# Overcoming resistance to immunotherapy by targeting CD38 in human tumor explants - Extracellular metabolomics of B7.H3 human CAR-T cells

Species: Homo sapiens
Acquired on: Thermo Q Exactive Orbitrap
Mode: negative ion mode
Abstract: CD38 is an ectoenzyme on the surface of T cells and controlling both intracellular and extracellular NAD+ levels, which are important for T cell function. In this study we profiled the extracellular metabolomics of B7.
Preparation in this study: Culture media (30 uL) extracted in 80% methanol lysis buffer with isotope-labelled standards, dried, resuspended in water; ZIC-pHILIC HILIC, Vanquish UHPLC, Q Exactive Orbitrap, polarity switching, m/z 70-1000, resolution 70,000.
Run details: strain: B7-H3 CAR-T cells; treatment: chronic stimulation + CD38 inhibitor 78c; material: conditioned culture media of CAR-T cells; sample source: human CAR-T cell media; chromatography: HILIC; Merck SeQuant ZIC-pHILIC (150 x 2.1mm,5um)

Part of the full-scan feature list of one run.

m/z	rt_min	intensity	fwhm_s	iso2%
156.078	7.38	8.1e5	13	-
100.040	7.38	6.5e5	24	-
181.025	7.38	5.3e5	14	-
318.064	7.38	3.5e5	7	-
91.040	7.40	1.9e6	75	-
391.032	7.40	7.7e5	8	-
203.056	7.40	4.8e5	16	-
318.932	7.40	2.9e5	8	-
293.997	7.41	1.3e6	11	-
76.970	7.41	1.1e6	15	-
371.974	7.41	7.8e5	14	-
361.077	7.41	5.2e5	20	-
251.003	7.41	3.8e5	11	-
390.981	7.43	4.3e5	14	-
114.063	7.43	3.3e5	10	-
158.061	7.43	2.9e5	76	-
372.971	7.45	3.1e6	14	7
228.051	7.45	1.2e6	14	-
303.035	7.45	1.2e6	33	-
100.985	7.45	1.0e6	75	-
213.051	7.45	4.1e5	17	-
121.050	7.45	4.0e5	32	-
256.236	7.45	3.8e5	79	-
391.088	7.45	3.7e5	24	-
80.012	7.45	2.9e5	45	-
351.074	7.47	1.4e6	13	-
461.074	7.47	9.0e5	15	-
114.059	7.47	8.3e5	16	-
201.088	7.47	5.3e5	25	-
182.046	7.47	4.4e5	15	-
123.902	7.47	3.2e5	41	-
255.062	7.49	2.5e6	14	-
183.077	7.49	6.8e5	15	-
350.078	7.49	3.6e5	10	-
243.014	7.49	3.1e5	20	-
187.109	7.51	5.7e5	13	-
275.088	7.51	4.1e5	37	-
245.077	7.53	2.9e6	15	-
148.044	7.53	1.9e6	23	-
307.112	7.53	1.5e6	7	-
